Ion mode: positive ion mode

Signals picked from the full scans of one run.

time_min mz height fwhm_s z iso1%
4.06 756.941 1.3e4 2 - -
4.07 609.369 6.7e4 2 - -
4.07 608.582 6.3e4 2 - -
4.07 762.703 6.2e4 2 - -
4.07 614.175 5.4e4 2 - -
4.07 762.457 5.1e4 2 - -
4.07 514.482 4.9e4 2 - -
4.07 608.178 4.9e4 2 - -
4.07 622.185 4.7e4 2 - -
4.07 513.653 4.7e4 2 - -
4.07 603.580 4.4e4 3 - -
4.07 614.553 3.8e4 2 1 63
4.07 513.482 3.7e4 1 3 102
4.07 765.192 3.3e4 2 - -
4.07 514.314 3.2e4 2 3 121
4.07 754.186 3.1e4 2 2 71
4.07 614.953 3.1e4 2 - -
4.07 511.645 3.0e4 2 - -
4.07 616.756 3.0e4 1 - -
4.07 765.443 2.9e4 2 - -
4.07 510.811 2.8e4 2 - -
4.07 510.647 2.8e4 2 - -
4.07 515.308 2.8e4 2 - -
4.07 744.961 2.8e4 3 - -
4.07 624.976 2.5e4 3 - -
4.07 615.155 2.4e4 2 - -
4.07 763.939 2.4e4 2 - -
4.07 756.218 2.0e4 2 - -
4.07 763.691 2.0e4 1 - -
4.07 512.999 1.8e4 1 - -
4.07 509.998 1.7e4 1 - -
4.07 615.354 1.7e4 1 - -
4.07 606.746 1.5e4 1 - -
4.07 618.381 6.1e4 1 - -
4.07 521.654 6.0e4 2 3 78
4.07 772.977 5.7e4 2 - -
4.07 773.962 5.1e4 2 - -
4.07 518.154 5.1e4 2 - -
4.07 522.644 5.0e4 2 - -
4.07 617.976 4.8e4 1 - -
